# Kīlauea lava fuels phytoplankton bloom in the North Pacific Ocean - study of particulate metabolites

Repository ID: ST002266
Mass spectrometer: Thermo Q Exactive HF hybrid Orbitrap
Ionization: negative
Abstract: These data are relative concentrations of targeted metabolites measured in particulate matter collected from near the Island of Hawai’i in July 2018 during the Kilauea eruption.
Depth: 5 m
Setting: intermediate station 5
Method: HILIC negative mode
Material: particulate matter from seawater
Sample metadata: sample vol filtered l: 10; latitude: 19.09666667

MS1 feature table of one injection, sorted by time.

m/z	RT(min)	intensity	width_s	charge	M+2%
102.0549	8.08	1.7e5	58	-	-
140.0707	8.08	9.7e4	24	-	-
84.0079	8.08	8.8e4	17	-	-
136.9570	8.08	8.6e4	11	-	-
116.9490	8.10	8.7e4	19	-	-
196.9030	8.10	6.4e4	9	-	-
136.9358	8.10	5.5e4	6	-	-
310.9024	8.11	1.4e5	36	-	-
233.9243	8.11	9.0e4	12	-	-
227.7063	8.14	1.1e5	12	-	-
336.3279	8.14	9.7e4	21	-	-
161.0448	8.14	6.9e4	18	-	-
61.0270	8.16	2.1e5	95	-	-
562.8744	8.16	1.4e5	5	-	-
125.8992	8.16	1.2e5	4	-	-
72.9919	8.16	1.1e5	34	-	-
137.0266	8.16	9.3e4	11	-	-
345.1310	8.16	7.8e4	8	-	-
178.0364	8.17	1.1e5	16	-	-
199.1698	8.17	1.0e5	82	-	-
61.0106	8.19	1.0e5	6	-	-
190.9745	8.19	9.2e4	24	-	-
242.0784	8.19	8.8e4	6	-	-
338.9099	8.19	7.3e4	9	-	-
473.2831	8.19	6.4e4	10	-	-
311.1688	8.19	6.0e4	6	-	-
148.9610	8.21	1.3e5	47	-	-
167.0534	8.21	6.3e4	7	-	-
132.9834	8.24	3.2e5	43	-	-
171.1383	8.24	7.7e4	11	-	-
107.0352	8.25	2.7e5	5	-	-
132.0558	8.25	1.4e5	6	-	-
242.1035	8.25	7.7e4	5	-	-
283.6298	8.25	7.6e4	13	-	-
156.9957	8.25	6.7e4	9	-	-
154.0866	8.27	9.0e4	33	-	-
152.9704	8.28	1.0e5	8	-	-
184.0069	8.30	1.0e5	19	-	-
61.0156	8.31	1.0e5	4	-	-
60.8694	8.33	3.3e5	11	-	-
60.9665	8.33	1.7e5	6	-	-
160.0972	8.34	3.4e5	16	-	-
60.9474	8.34	1.5e5	25	-	-
228.0700	8.34	8.7e4	26	-	-
258.7826	8.36	8.9e4	14	-	-
115.0390	8.36	8.3e4	37	-	-
109.0396	8.37	1.1e5	14	-	-
61.0106	8.37	9.8e4	7	-	-
308.6766	8.37	9.2e4	7	-	-
260.7810	8.37	8.2e4	6	-	-
215.1285	8.39	1.0e5	7	-	-
201.9904	8.39	8.5e4	8	-	-
133.0146	8.40	2.3e5	10	-	-
219.8978	8.40	1.9e5	13	-	-
218.8961	8.40	1.2e5	13	-	-
101.0233	8.42	1.8e5	18	-	-
366.6459	8.42	9.9e4	5	-	-
205.9004	8.42	9.7e4	8	-	-
152.0346	8.42	6.3e4	9	-	-
253.8838	8.44	2.2e5	32	-	-
231.9662	8.44	2.2e5	8	-	-
229.9682	8.44	2.1e5	6	-	-
223.8937	8.44	1.4e5	7	-	-
202.8203	8.44	1.1e5	7	-	-
413.7883	8.44	1.1e5	8	-	-
540.7701	8.44	9.7e4	8	-	-
260.8115	8.44	8.4e4	6	-	-
256.8791	8.45	1.5e5	51	-	-
517.6943	8.45	1.4e5	7	-	-
138.0188	8.45	1.1e5	23	-	-
554.7684	8.45	8.7e4	8	-	-
302.6821	8.47	3.2e5	8	-	-
61.0029	8.47	1.9e5	8	-	-
364.6478	8.47	1.2e5	12	-	-
221.8956	8.48	2.6e5	30	-	-
255.8818	8.48	2.2e5	24	-	-
61.0168	8.48	1.4e5	13	-	-
89.0232	8.50	1.2e5	47	-	-
227.7102	8.50	1.1e5	9	-	-
176.8490	8.50	9.7e4	12	-	-
182.8399	8.50	6.8e4	8	-	-
179.8437	8.51	2.5e5	32	-	-
214.0802	8.51	2.4e5	19	-	-
196.0646	8.51	1.2e5	20	-	-
61.0093	8.54	1.6e5	54	-	-
60.9766	8.54	1.0e5	17	-	-
61.0367	8.54	1.0e5	8	-	-
292.0050	8.56	3.3e5	36	-	-
61.0163	8.56	1.8e5	9	-	-
61.0090	8.56	1.3e5	36	-	-
374.8691	8.57	1.6e5	24	-	-
61.0107	8.57	1.5e5	6	-	-
358.8562	8.57	1.4e5	30	-	-
119.0339	8.61	1.7e5	25	-	-
356.8585	8.61	1.2e5	35	-	-
178.8478	8.64	9.2e4	10	-	-
124.1209	8.67	1.4e5	25	-	-
177.8689	8.68	2.5e5	25	-	-
376.8669	8.68	2.0e5	29	-	-
136.9085	8.68	1.3e5	45	-	-
60.8694	8.70	3.3e5	15	-	-
80.9021	8.70	2.0e5	32	-	-
78.9046	8.70	1.7e5	29	-	-
79.0986	8.70	1.2e5	36	-	-
290.0071	8.71	3.3e5	35	-	-
175.8710	8.71	1.8e5	24	-	-
80.7285	8.71	1.6e5	29	-	-
274.8227	8.71	1.5e5	17	-	-
176.8490	8.71	9.8e4	9	-	-
200.8226	8.73	2.1e5	35	-	-
80.9287	8.74	2.1e5	9	-	-
61.0099	8.76	1.2e5	13	-	-
111.0189	8.76	7.5e4	15	-	-
61.0274	8.78	1.7e5	24	-	-
198.8247	8.78	1.5e5	27	-	-
85.0283	8.78	1.1e5	25	-	-
348.7065	8.78	8.4e4	6	-	-
155.0011	8.79	2.6e5	8	-	-
214.0803	8.79	2.3e5	13	-	-
282.7123	8.79	1.1e5	38	-	-
81.1035	8.81	1.3e5	39	-	-
61.0169	8.83	1.7e5	20	-	-
60.9789	8.83	9.4e4	14	-	-
322.7274	8.84	2.4e5	18	-	-
179.8669	8.84	1.7e5	22	-	-
276.7185	8.84	1.3e5	36	-	-
60.9665	8.84	1.1e5	14	-	-
141.9219	8.84	1.1e5	10	-	-
475.8254	8.84	9.2e4	17	-	-
301.8889	8.86	1.0e5	21	-	-
274.8228	8.86	9.9e4	7	-	-
181.8416	8.87	2.0e5	45	-	-
227.7062	8.87	1.6e5	29	-	-
260.8116	8.87	1.5e5	32	-	-
214.0803	8.89	2.4e5	28	-	-
448.5567	8.90	2.8e5	11	-	-
446.5589	8.90	2.6e5	11	-	-
304.6806	8.90	2.1e5	56	-	-
61.0367	8.90	8.8e4	17	-	-
473.8262	8.90	8.3e4	6	-	-
60.9475	8.92	2.1e5	50	-	-
450.5547	8.92	2.0e5	11	-	-
307.6778	8.92	1.7e5	26	-	-
138.9064	8.92	1.4e5	32	-	-
96.9837	8.92	1.2e5	20	-	-
61.0086	8.92	1.1e5	32	-	-
60.9732	8.93	1.1e5	36	-	-
382.6454	8.93	1.1e5	9	-	-
60.9745	8.93	9.5e4	44	-	-
368.6434	8.93	8.1e4	7	-	-
324.7252	8.95	1.5e5	17	-	-
202.8205	8.95	1.3e5	32	-	-
284.2679	8.95	1.0e5	17	-	-
228.0700	8.95	8.9e4	24	-	-
258.8137	8.97	1.9e5	24	-	-
384.6432	8.97	1.2e5	12	-	-
138.0188	8.97	1.1e5	60	-	-
256.8158	8.97	1.1e5	6	-	-
117.0397	8.97	1.0e5	35	-	-
268.7399	8.97	6.9e4	14	-	-
386.6412	8.98	1.2e5	11	-	-
176.8490	8.98	8.7e4	14	-	-
83.0239	9.00	2.4e5	14	-	-
320.7295	9.00	1.8e5	39	-	-
308.6766	9.00	1.1e5	12	-	-
107.0352	9.00	9.3e4	7	-	-
109.0396	9.00	8.2e4	7	-	-
72.9920	9.00	6.6e4	13	-	-
306.6785	9.01	1.7e5	57	-	-
219.8978	9.01	1.2e5	11	-	-
139.0157	9.03	3.0e5	10	-	-
109.0049	9.03	9.2e4	11	-	-
61.0190	9.03	7.1e4	7	-	-
115.0390	9.04	7.2e4	51	-	-
171.8470	9.06	2.8e5	21	-	-
256.0862	9.06	1.8e5	57	-	-
218.8959	9.06	1.3e5	21	-	-
199.1698	9.07	5.8e4	6	-	-
227.7085	9.09	1.4e5	17	-	-
61.0043	9.09	8.9e4	9	-	-
258.7826	9.11	1.3e5	10	-	-
227.7043	9.11	1.0e5	19	-	-
196.8975	9.11	9.1e4	6	-	-
60.9762	9.11	8.4e4	27	-	-
154.0866	9.11	7.6e4	10	-	-
121.0990	9.12	1.3e5	12	-	-
268.0715	9.14	1.1e5	17	-	-
61.0093	9.14	1.1e5	38	-	-
148.1124	9.14	4.6e4	6	-	-
266.7413	9.15	8.0e4	13	-	-
190.9745	9.17	1.3e5	18	-	-
282.0848	9.17	1.2e5	7	-	-
156.9958	9.17	7.3e4	10	-	-
192.9718	9.17	5.8e4	12	-	-
98.0236	9.17	5.3e4	8	-	-
148.9610	9.18	1.4e5	19	-	-
560.8762	9.18	1.0e5	9	-	-
133.9842	9.18	8.3e4	24	-	-
75.9934	9.20	2.6e5	102	-	-
134.9596	9.20	2.4e5	22	-	-
206.9522	9.20	8.1e4	9	-	-
118.9653	9.20	5.5e4	28	-	-
116.9275	9.21	2.7e5	15	-	-
121.0285	9.21	1.7e5	40	-	-
151.0253	9.21	1.3e5	10	-	-
350.8674	9.21	1.1e5	16	-	-
227.2013	9.21	6.6e4	21	-	-
79.9561	9.21	5.6e4	8	-	-
155.0012	9.21	5.1e4	16	-	-
239.1132	9.21	4.8e4	16	-	-
102.9876	9.23	3.1e5	41	-	-
259.7318	9.23	3.0e5	7	-	-
257.7340	9.23	2.7e5	7	-	-
125.8990	9.23	2.4e5	14	-	-
127.8963	9.23	1.1e5	13	-	-
255.7360	9.23	1.1e5	6	-	-
239.1401	9.23	9.3e4	29	-	-
76.9902	9.24	2.9e5	50	-	-
60.9666	9.24	1.6e5	8	-	-
165.0187	9.24	1.4e5	32	-	-
261.7297	9.24	1.2e5	6	-	-
213.7836	9.26	2.3e5	7	-	-
215.7811	9.26	1.8e5	7	-	-
155.9996	9.26	8.9e4	7	-	-
160.9786	9.26	8.1e4	15	-	-
283.6375	9.26	8.0e4	51	-	-
60.8695	9.28	3.4e5	11	-	-
176.8167	9.28	3.3e5	12	-	-
180.8123	9.28	2.5e5	14	-	-
194.9054	9.28	1.6e5	13	-	-
142.0865	9.28	1.4e5	15	-	-
134.9809	9.28	1.4e5	17	-	-
211.7861	9.28	1.2e5	8	-	-
61.0054	9.28	7.7e4	10	-	-
214.7831	9.28	6.6e4	7	-	-
130.9827	9.28	6.5e4	24	-	-
211.2817	9.28	5.7e4	10	-	-
201.1128	9.29	1.3e5	8	-	-
60.9570	9.31	1.7e5	4	-	-
111.0189	9.31	9.1e4	31	-	-
173.8281	9.32	1.1e5	16	-	-
140.8716	9.32	7.1e4	16	-	-
199.1699	9.32	7.0e4	7	-	-
150.9497	9.34	1.0e5	25	-	-
61.0104	9.34	9.5e4	14	-	-
102.0549	9.34	7.1e4	34	-	-
136.8766	9.37	2.2e5	15	-	-
152.9469	9.37	7.5e4	8	-	-
112.9982	9.37	7.1e4	27	-	-
180.0660	9.37	6.8e4	12	-	-
129.0911	9.37	6.6e4	33	-	-
88.0029	9.37	5.4e4	13	-	-
110.9334	9.37	5.1e4	7	-	-
132.9834	9.38	2.3e5	6	-	-
166.9272	9.38	9.5e4	12	-	-
293.1765	9.38	7.1e4	27	-	-
152.0344	9.38	5.7e4	14	-	-
138.8744	9.40	2.2e5	17	-	-
170.8326	9.40	1.5e5	20	-	-
168.8356	9.40	9.9e4	25	-	-
60.9729	9.40	9.3e4	24	-	-
206.7914	9.40	6.0e4	11	-	-
283.6296	9.41	6.6e4	19	-	-
154.0866	9.41	4.2e4	5	-	-
132.8992	9.43	1.0e5	13	-	-
92.0242	9.43	7.9e4	11	-	-
208.7890	9.43	7.6e4	11	-	-
218.7889	9.43	7.4e4	11	-	-
98.0236	9.43	6.8e4	19	-	-
172.8299	9.44	9.7e4	17	-	-
228.9044	9.44	4.5e4	7	-	-
214.0804	9.46	2.3e5	28	-	-
135.8939	9.46	2.0e5	39	-	-
182.9296	9.46	1.3e5	22	-	-
107.0352	9.47	3.2e5	7	-	-
132.0558	9.47	1.8e5	10	-	-
109.0396	9.47	1.3e5	18	-	-
60.9474	9.47	1.2e5	22	-	-
137.8909	9.47	9.8e4	14	-	-
60.9667	9.47	6.6e4	8	-	-
117.0911	9.47	5.1e4	6	-	-
291.0671	9.49	7.3e4	12	-	-
84.0079	9.49	6.6e4	16	-	-
217.0296	9.50	9.8e4	16	-	-
61.0359	9.50	9.4e4	21	-	-
253.0932	9.50	7.7e4	11	-	-
184.8936	9.50	6.7e4	15	-	-
60.8694	9.53	2.9e5	6	-	-
156.9111	9.53	2.6e5	26	-	-
166.8346	9.55	1.4e5	10	-	-
245.0863	9.55	7.1e4	16	-	-
331.0477	9.55	5.5e4	12	-	-
171.1385	9.57	6.8e4	13	-	-
88.0029	9.57	4.7e4	10	-	-
215.0327	9.58	3.0e5	13	-	-
210.8401	9.58	9.3e4	25	-	-
195.8107	9.58	8.5e4	20	-	-
190.9000	9.58	7.2e4	25	-	-
60.9744	9.58	6.6e4	22	-	-
212.8725	9.58	5.1e4	7	-	-
289.0699	9.60	2.0e5	16	-	-
231.9042	9.60	1.5e5	18	-	-
93.9596	9.60	1.0e5	27	-	-
268.8783	9.60	4.9e4	8	-	-
176.8427	9.60	3.4e4	8	-	-
206.8456	9.61	3.3e5	24	-	-
214.0794	9.61	1.6e5	6	-	-
257.9393	9.61	1.0e5	27	-	-
233.9013	9.61	9.2e4	10	-	-
188.9029	9.61	7.1e4	32	-	-
152.9259	9.61	6.5e4	27	-	-
233.1544	9.61	5.0e4	6	-	-
232.9012	9.63	3.2e5	23	-	-
107.0352	9.63	3.0e5	8	-	-
60.9567	9.63	1.4e5	15	-	-
266.8812	9.63	7.0e4	15	-	-
60.9793	9.63	6.2e4	13	-	-
60.8694	9.64	1.8e5	12	-	-
61.0270	9.64	1.2e5	18	-	-
207.8463	9.64	1.1e5	16	-	-
110.9334	9.64	8.2e4	51	-	-
212.8617	9.64	7.9e4	43	-	-
72.9919	9.64	5.5e4	16	-	-
170.9364	9.64	5.2e4	9	-	-
184.8935	9.64	5.1e4	8	-	-
208.8428	9.66	2.6e5	21	1	-
186.8822	9.66	2.3e5	39	-	-
230.8033	9.66	2.1e5	19	-	-
318.7351	9.66	1.5e5	22	-	-
331.9195	9.66	9.1e4	28	-	-
282.7710	9.66	7.9e4	26	-	-
223.8155	9.67	2.7e5	23	-	-
96.9590	9.67	2.1e5	46	-	-
122.9510	9.67	6.6e4	40	-	-
338.0056	9.67	6.4e4	14	-	-
95.9566	9.67	5.2e4	21	-	-
178.8332	9.69	2.5e5	4	-	-
108.9364	9.69	2.0e5	61	-	-
268.7620	9.69	1.4e5	9	-	-
270.7595	9.69	1.3e5	15	-	-
205.8492	9.69	8.3e4	13	-	-
196.8012	9.69	4.9e4	9	-	-
212.9283	9.70	7.1e4	38	-	-
316.7379	9.70	5.1e4	12	-	-
204.8484	9.72	2.2e5	24	-	-
229.8070	9.72	1.3e5	27	-	-
187.8829	9.72	7.0e4	18	-	-
129.0912	9.72	4.5e4	16	-	-
320.7322	9.73	2.0e5	18	1	71
166.0363	9.73	1.4e5	11	-	-
284.7682	9.73	1.1e5	23	-	-
284.2680	9.73	6.3e4	14	-	-
292.8683	9.73	6.0e4	26	-	-
209.9945	9.73	4.9e4	7	-	-
136.8798	9.75	2.6e5	15	-	-
188.8793	9.75	2.5e5	42	-	-
138.8592	9.75	1.5e5	33	-	-
324.7266	9.76	8.6e4	14	-	-
214.8587	9.76	8.3e4	30	-	-
336.8991	9.78	2.1e5	33	-	-
332.9164	9.78	1.4e5	37	-	-
276.9320	9.78	1.4e5	41	-	-
211.9310	9.78	1.1e5	19	-	-
290.8712	9.78	1.1e5	32	-	-
84.0079	9.78	6.6e4	11	-	-
173.9568	9.78	5.6e4	43	-	-
173.0813	9.79	1.1e5	8	-	-
310.8574	9.79	9.7e4	25	-	-
61.0099	9.79	6.4e4	17	-	-
287.9118	9.81	2.4e5	45	-	-
209.9338	9.81	2.3e5	42	-	-
257.9251	9.81	9.0e4	34	-	-
329.9232	9.81	9.0e4	27	-	-
152.9469	9.81	5.6e4	8	-	-
60.8694	9.82	1.6e5	7	-	-
60.9567	9.84	8.2e4	19	-	-
184.8936	9.84	5.9e4	9	-	-
136.8798	9.85	2.8e5	7	-	-
94.9559	9.85	2.5e5	57	-	-
61.0270	9.85	8.9e4	15	-	-
189.8802	9.85	8.1e4	20	-	-
89.0232	9.85	7.9e4	16	-	-
336.7099	9.85	5.4e4	10	-	-
293.1763	9.85	4.8e4	7	-	-
240.7898	9.87	1.4e5	18	-	-
311.9123	9.87	1.3e5	31	-	-
238.7925	9.87	8.6e4	30	-	-
259.9210	9.87	7.8e4	27	-	-
626.1566	9.87	6.0e4	51	-	-
626.1315	9.87	5.7e4	37	-	-
93.9219	9.87	5.5e4	8	-	-
130.5033	9.89	7.1e4	16	-	-
335.9027	9.89	6.4e4	16	-	-
128.5150	9.89	5.8e4	8	-	-
120.9538	9.90	1.4e5	48	-	-
190.8765	9.90	1.2e5	40	-	-
152.9951	9.90	1.0e5	10	-	-
334.7126	9.90	5.9e4	6	-	-
605.5179	9.90	5.2e4	52	-	-
228.0700	9.90	4.9e4	15	-	-
